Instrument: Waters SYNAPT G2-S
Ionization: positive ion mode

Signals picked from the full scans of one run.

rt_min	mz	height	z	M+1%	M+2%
13.71	363.309	1.4e5	-	-	-
13.71	385.292	4.0e4	-	-	-
13.71	405.356	1.1e4	-	-	-
13.71	294.315	7.7e3	-	-	-
13.71	306.278	6.2e3	-	-	-
13.71	457.278	5.5e3	-	-	-
13.71	277.215	4.0e3	-	-	-
13.79	512.413	3.5e5	-	-	-
13.79	730.565	4.6e4	1	41	-
13.79	533.345	3.7e4	-	-	-
13.79	212.237	1.4e4	-	-	-
13.79	263.237	1.2e4	-	-	-
13.79	255.232	1.2e4	-	-	-
13.79	237.221	1.1e4	-	-	-
13.79	442.387	1.1e4	-	-	-
13.79	296.295	1.1e4	-	-	-
13.79	440.356	1.0e4	-	-	-
13.79	245.226	7.6e3	-	-	-
13.79	423.331	7.2e3	-	-	-
13.79	577.382	6.8e3	-	-	-
13.79	318.315	5.9e3	-	-	-
13.86	644.491	3.8e4	-	-	-
13.86	495.351	2.7e4	-	-	-
13.86	600.465	2.5e4	-	-	-
13.86	227.201	2.3e4	-	-	-
13.86	600.428	1.9e4	-	-	-
13.86	161.060	1.7e4	-	-	-
13.86	471.341	1.2e4	1	39	-
13.86	268.299	1.1e4	-	-	-
13.86	356.351	7.9e3	-	-	-
13.86	133.065	6.6e3	-	-	-
13.86	457.315	5.2e3	-	-	-
13.86	293.294	4.6e3	-	-	-
13.86	319.311	4.5e3	-	-	-
13.86	417.283	4.5e3	-	-	-
13.86	437.345	3.7e3	-	-	-
13.94	286.219	7.0e5	1	19	5
13.94	328.266	3.3e5	1	23	-
13.94	117.073	7.0e4	-	-	-
13.94	304.230	5.9e4	1	24	-
13.94	368.258	2.9e4	-	-	-
13.94	346.277	2.6e4	-	-	-
13.94	377.325	1.7e4	-	-	-
13.94	554.460	1.7e4	-	-	-
13.94	420.331	1.1e4	-	-	-
13.94	651.240	5.3e3	-	-	-
13.94	712.537	4.1e3	-	-	-
13.94	712.569	3.4e3	-	-	-
14.00	332.331	3.6e6	1	24	-
14.00	270.315	4.0e4	1	20	-
14.00	421.350	2.0e4	-	-	-
14.00	438.377	1.4e4	-	-	-
14.00	658.506	1.3e4	1	38	-
14.00	642.513	1.2e4	-	-	-
14.00	482.403	1.1e4	-	-	-
14.00	465.377	4.9e3	-	-	-
14.09	430.387	5.0e5	1	25	-
14.09	788.606	9.4e4	1	43	-
14.09	265.252	7.1e4	1	19	-
14.09	311.294	5.1e4	-	-	-
14.09	247.242	4.5e4	1	23	-
14.09	669.192	3.5e4	1	53	40
14.09	590.423	2.9e4	-	-	-
14.09	256.263	1.7e4	-	-	-
14.09	611.246	9.8e3	1	57	-
14.09	109.101	9.4e3	-	-	-
14.09	383.307	8.2e3	-	-	-
14.09	730.161	8.0e3	-	-	-
14.09	135.117	7.2e3	-	-	-
14.09	149.132	6.8e3	-	-	-
14.09	121.101	5.5e3	-	-	-
14.09	137.133	5.0e3	-	-	-
14.09	727.508	4.6e3	-	-	-
14.09	491.154	4.2e3	-	-	-
14.09	307.263	4.1e3	-	-	-
14.15	284.331	2.5e6	1	19	-
14.15	326.377	7.1e4	-	-	-
14.15	502.372	6.8e4	-	-	-
14.15	347.314	6.4e4	-	-	-
14.15	228.232	4.9e4	-	-	-
14.15	653.218	4.6e4	1	54	28
14.15	458.346	4.2e4	-	-	-
14.15	286.310	3.6e4	-	-	-
14.15	441.319	3.3e4	-	-	-
14.15	595.216	3.0e4	1	52	27
14.15	151.096	2.9e4	-	-	-
14.15	282.279	2.8e4	-	-	-
14.15	507.329	2.3e4	1	40	-
14.15	613.226	2.3e4	1	55	27
14.15	399.324	2.0e4	1	32	-
14.15	400.377	1.4e4	-	-	-
14.15	270.957	1.3e4	-	-	-
14.15	483.367	9.4e3	-	-	-
14.15	673.193	7.7e3	-	-	-
14.15	401.340	7.0e3	-	-	-
14.15	441.282	6.8e3	-	-	-
14.15	493.133	6.4e3	-	-	-
14.15	123.117	6.3e3	-	-	-
14.15	381.314	5.8e3	-	-	-
14.15	526.373	4.1e3	-	-	-
14.15	111.117	3.7e3	-	-	-
14.21	391.340	2.9e5	1	22	-
14.21	312.362	2.4e5	1	21	-
14.21	493.350	8.8e4	1	42	-
14.21	369.383	5.0e4	-	-	-
14.21	528.387	2.9e4	1	51	18
14.21	614.481	2.3e4	1	38	-
14.21	267.268	2.3e4	1	29	-
14.21	268.978	2.0e4	1	24	-
14.21	630.252	1.7e4	1	58	33
14.21	511.362	1.7e4	1	43	-
14.21	409.376	1.7e4	-	-	-
14.21	447.219	1.6e4	1	45	-
14.21	249.257	1.5e4	-	-	-
14.21	431.187	1.5e4	-	-	-
14.21	254.962	1.3e4	-	-	-
14.21	610.349	9.1e3	-	-	-
14.21	372.346	8.8e3	-	-	-
14.21	446.234	8.0e3	-	-	-
14.21	373.040	7.6e3	-	-	-
14.21	708.229	7.5e3	1	66	-
14.21	251.042	7.3e3	-	-	-
14.21	432.189	7.2e3	-	-	-
14.21	194.017	6.9e3	-	-	-
14.21	405.284	6.7e3	-	-	-
14.21	448.362	6.4e3	-	-	-
14.21	154.983	6.2e3	-	-	-
14.21	330.924	5.5e3	-	-	-
14.21	567.392	5.3e3	-	-	-
14.21	286.988	5.2e3	-	-	-
14.21	494.563	5.1e3	-	-	-
14.21	525.377	5.0e3	-	-	-
14.21	475.340	4.9e3	-	-	-
14.21	330.993	4.7e3	-	-	-
14.21	419.299	4.5e3	-	-	-
14.21	411.338	4.3e3	-	-	-
14.21	490.281	4.1e3	-	-	-
14.21	328.945	4.0e3	-	-	-
14.30	429.208	2.0e5	1	39	-
14.30	754.333	1.7e5	-	-	-
14.30	207.032	1.3e5	1	19	11
14.30	496.418	1.2e5	1	29	-
14.30	401.289	5.1e4	1	36	15
14.30	209.012	5.0e4	-	-	-
14.30	324.325	4.6e4	-	-	-
14.30	479.392	4.2e4	-	-	-
14.30	321.326	3.9e4	1	26	-
14.30	193.017	3.3e4	-	-	-
14.30	358.367	3.3e4	-	-	-
14.30	281.247	3.0e4	1	21	-
14.30	329.250	2.7e4	1	29	-
14.30	507.365	2.7e4	-	-	-
14.30	248.059	2.5e4	1	26	-
14.30	399.273	2.3e4	-	-	-
14.30	311.094	2.3e4	1	33	-
14.30	522.595	2.2e4	-	-	-
14.30	250.038	1.5e4	-	-	-
14.30	508.369	1.5e4	-	-	-
14.30	729.158	1.5e4	-	-	-
14.30	133.014	1.3e4	-	-	-
14.30	713.184	1.3e4	1	54	38
14.30	510.377	1.2e4	-	-	-
14.30	397.308	1.1e4	1	35	-
14.30	327.125	1.1e4	-	-	-
14.30	210.012	1.0e4	-	-	-
14.30	194.978	9.9e3	-	-	-
14.30	434.346	9.4e3	-	-	-
14.30	225.042	8.5e3	-	-	-
14.30	269.047	8.0e3	-	-	-
14.30	432.209	7.7e3	-	-	-
14.30	165.040	6.9e3	-	-	-
14.30	731.159	6.9e3	-	-	-
14.30	326.965	6.6e3	-	-	-
14.30	521.345	6.3e3	-	-	-
14.30	462.377	6.1e3	-	-	-
14.30	149.045	5.6e3	-	-	-
14.30	138.988	5.5e3	-	-	-
14.30	326.287	5.3e3	-	-	-
14.30	551.432	5.1e3	-	-	-
14.30	191.001	4.8e3	-	-	-
14.30	822.749	4.3e3	-	-	-
14.30	551.500	4.0e3	-	-	-
14.30	476.393	3.7e3	-	-	-
14.36	210.991	1.8e5	-	-	-
14.36	846.647	1.3e5	1	45	-
14.36	252.017	8.7e4	-	-	-
14.36	225.006	4.5e4	1	19	12
14.36	413.289	4.1e4	-	-	-
14.36	313.074	3.8e4	-	-	-
14.36	505.205	3.5e4	1	43	22
14.36	266.999	2.4e4	1	28	-
14.36	252.051	2.2e4	-	-	-
14.36	433.167	2.1e4	1	39	-
14.36	212.988	1.9e4	-	-	-
14.36	262.252	1.6e4	-	-	-
14.36	193.980	1.5e4	-	-	-
14.36	453.280	1.4e4	-	-	-
14.36	314.073	1.4e4	-	-	-
14.36	385.112	1.2e4	1	34	-
14.36	267.035	1.1e4	-	-	-
14.36	563.297	9.4e3	1	49	-
14.36	283.030	8.3e3	-	-	-
14.36	315.071	6.3e3	-	-	-
14.36	411.309	5.1e3	-	-	-
14.36	178.965	4.5e3	-	-	-
14.36	266.033	4.3e3	-	-	-
14.36	385.164	4.2e3	-	-	-
14.36	135.029	3.7e3	-	-	-
14.36	530.364	3.5e3	-	-	-
14.45	628.496	5.5e4	-	-	-
14.45	672.522	5.1e4	-	-	-
14.45	584.470	4.8e4	-	-	-
14.45	444.402	3.7e4	-	-	-
14.45	716.548	3.2e4	-	-	-
14.45	151.097	2.4e4	-	-	-
14.45	195.122	2.4e4	-	-	-
14.45	445.291	2.2e4	-	-	-
14.45	133.086	1.8e4	-	-	-
14.45	624.366	1.4e4	-	-	-
14.45	177.110	1.3e4	-	-	-
14.45	373.108	8.6e3	-	-	-
14.45	444.381	8.0e3	-	-	-
14.45	299.257	6.9e3	-	-	-
14.45	297.045	5.5e3	-	-	-
14.51	535.249	1.2e6	1	45	18
14.51	415.156	2.6e5	1	34	15
14.51	360.362	2.1e5	-	-	-
14.51	575.241	1.3e5	1	45	20
14.51	591.215	1.0e5	1	46	31
14.51	192.980	9.4e4	-	-	-
14.51	179.001	8.2e4	-	-	-
14.51	297.079	6.4e4	1	29	12
14.51	194.996	6.1e4	-	-	-
14.51	255.032	6.1e4	1	24	13
14.51	253.017	6.0e4	-	-	-
14.51	540.444	4.5e4	-	-	-
14.51	236.022	4.1e4	1	21	12
14.51	220.027	3.1e4	1	22	-
14.51	211.991	3.0e4	-	-	-
14.51	405.356	2.2e4	-	-	-
14.51	254.016	1.9e4	-	-	-
14.51	294.043	1.6e4	-	-	-
14.51	726.533	1.1e4	-	-	-
14.51	195.996	1.1e4	-	-	-
14.51	238.038	1.1e4	-	-	-
14.51	682.507	1.1e4	-	-	-
14.51	285.042	1.1e4	-	-	-
14.51	456.182	9.6e3	-	-	-
14.51	523.598	8.6e3	-	-	-
14.51	649.424	8.1e3	-	-	-
14.51	271.027	8.1e3	-	-	-
14.51	243.017	7.4e3	-	-	-
14.51	196.993	7.3e3	-	-	-
14.51	229.001	6.1e3	-	-	-
14.51	373.309	6.0e3	-	-	-
14.51	239.001	5.6e3	-	-	-
14.60	550.626	4.2e4	1	44	10
14.60	435.366	3.2e4	1	28	-
14.60	296.058	3.0e4	1	21	-
14.60	452.393	1.8e4	-	-	-
14.60	457.348	1.7e4	-	-	-
14.60	549.318	1.7e4	-	-	-
14.60	730.563	1.5e4	-	-	-
14.60	180.001	1.4e4	-	-	-
14.60	547.323	1.3e4	-	-	-
14.60	427.304	1.2e4	-	-	-
14.60	473.324	1.0e4	-	-	-
14.60	429.296	6.3e3	-	-	-
14.60	463.336	6.1e3	-	-	-
14.60	312.053	5.6e3	-	-	-
14.60	531.366	5.4e3	-	-	-
14.60	593.347	5.1e3	-	-	-
14.60	636.360	4.8e3	-	-	-
14.60	651.330	4.7e3	-	-	-
14.60	709.498	4.6e3	-	-	-
14.60	255.014	4.6e3	-	-	-
14.60	325.291	4.1e3	-	-	-
14.66	388.393	2.1e5	1	28	-
14.66	298.346	5.4e4	-	-	-
14.66	598.487	1.7e4	-	-	-
14.66	415.319	9.3e3	-	-	-
14.66	549.339	8.4e3	-	-	-
14.66	533.414	6.3e3	-	-	-
14.66	595.362	6.1e3	-	-	-
14.66	644.447	4.3e3	-	-	-
14.66	577.353	3.9e3	-	-	-
14.72	638.382	6.9e4	1	47	13
14.72	256.263	4.6e4	-	-	-
14.72	665.493	2.0e4	1	47	21
14.72	526.428	1.8e4	-	-	-
14.72	340.320	1.5e4	-	-	-
14.72	443.335	1.1e4	-	-	-
14.72	637.368	9.8e3	-	-	-
14.72	408.418	4.4e3	-	-	-
14.72	544.381	3.9e3	-	-	-
14.72	445.330	2.8e3	-	-	-
14.80	282.279	2.9e4	-	-	-
14.80	727.399	1.6e4	1	60	32
14.80	711.423	1.6e4	1	58	-
14.80	681.467	1.0e4	1	43	-
14.80	565.312	9.8e3	-	-	-
14.80	847.274	9.6e3	1	85	54
14.80	609.340	9.1e3	-	-	-
14.80	415.268	9.0e3	-	-	-
14.80	831.298	8.9e3	1	63	-
14.80	693.524	8.5e3	1	53	-
14.80	625.315	8.4e3	-	-	-
14.80	753.322	8.1e3	-	-	-
14.80	635.354	7.9e3	-	-	-
14.80	572.411	7.7e3	-	-	-
14.80	651.181	7.5e3	3	70	-
14.80	550.319	7.4e3	-	-	-
14.80	770.297	7.3e3	1	73	-
14.80	621.376	6.8e3	-	-	-
14.80	549.265	5.7e3	-	-	-
14.80	488.307	4.3e3	-	-	-
14.80	801.198	3.4e3	-	-	-
14.80	669.237	3.4e3	-	-	-
14.80	328.127	2.8e3	-	-	-
14.80	359.169	2.6e3	-	-	-
14.87	486.429	1.5e4	-	-	-
14.87	135.062	1.2e4	-	-	-
14.87	582.455	1.2e4	-	-	-
14.87	685.266	7.8e3	1	68	-
14.87	773.295	7.2e3	1	60	43
14.87	309.115	6.8e3	-	-	-
14.87	625.501	5.2e3	-	-	-
14.87	360.238	5.0e3	-	-	-
14.87	673.432	4.4e3	-	-	-
14.87	681.379	4.0e3	-	-	-
14.87	325.218	3.8e3	-	-	-
14.95	340.393	4.6e4	-	-	-
14.95	313.273	1.3e4	-	-	-
14.95	652.398	1.2e4	1	45	-
14.95	686.537	1.1e4	-	-	-
14.95	538.428	8.1e3	-	-	-
14.95	425.324	6.3e3	-	-	-
14.95	725.258	5.2e3	-	-	-
14.95	741.232	4.6e3	-	-	-
14.95	465.317	4.2e3	-	-	-
14.95	332.294	3.1e3	-	-	-
14.95	471.309	2.8e3	-	-	-
14.95	525.376	2.7e3	-	-	-
15.01	311.131	8.6e4	1	30	14
15.01	388.392	4.5e4	-	-	-
15.01	431.207	3.3e4	-	-	-
15.01	209.047	1.7e4	1	22	-
15.01	223.063	1.6e4	1	25	-
15.01	554.460	1.5e4	-	-	-
15.01	193.052	1.4e4	-	-	-
15.01	314.283	1.2e4	-	-	-
15.01	449.382	1.1e4	1	41	-
15.01	341.141	1.1e4	-	-	-
15.01	223.027	1.1e4	-	-	-
15.01	689.488	9.4e3	-	-	-
15.01	466.408	8.9e3	-	-	-
15.01	469.200	8.4e3	-	-	-
15.01	234.043	8.3e3	-	-	-
15.01	667.487	5.7e3	-	-	-
15.01	133.050	5.4e3	-	-	-
15.01	300.198	4.5e3	-	-	-
15.01	674.501	4.5e3	-	-	-
15.01	640.532	4.2e3	-	-	-
15.01	195.014	3.7e3	-	-	-
15.01	478.280	3.3e3	-	-	-
15.01	346.310	3.2e3	-	-	-
15.01	367.335	2.9e3	-	-	-
15.10	496.418	4.8e4	-	-	-
15.10	391.340	3.8e4	-	-	-
15.10	405.356	1.6e4	-	-	-
15.10	435.366	1.4e4	-	-	-
15.10	640.584	1.2e4	1	50	-
15.10	601.433	1.1e4	-	-	-
15.10	256.209	1.0e4	-	-	-
15.10	492.369	7.0e3	-	-	-
15.10	645.459	6.7e3	-	-	-
15.10	374.341	5.2e3	-	-	-
15.10	524.424	5.0e3	-	-	-
15.10	670.556	4.3e3	-	-	-
15.10	305.302	3.4e3	-	-	-
15.10	209.081	3.2e3	-	-	-
15.10	416.270	3.1e3	-	-	-
15.10	290.284	2.9e3	-	-	-
15.10	538.464	2.8e3	-	-	-
15.16	489.321	1.3e4	1	37	-
15.16	579.368	8.9e3	1	55	-
15.16	455.346	8.2e3	-	-	-
15.16	557.410	7.8e3	-	-	-
15.16	318.315	6.8e3	-	-	-
15.16	362.217	6.1e3	-	-	-
15.16	439.340	4.6e3	-	-	-
15.16	404.264	3.7e3	-	-	-
15.16	696.645	3.5e3	-	-	-
15.16	469.351	2.9e3	-	-	-
15.16	276.268	2.5e3	-	-	-
15.22	506.345	3.7e4	1	42	13
15.22	464.299	3.3e4	1	42	14
15.22	580.420	3.3e4	1	47	29
15.22	713.329	2.9e4	1	63	35
15.22	565.389	2.2e4	1	50	-
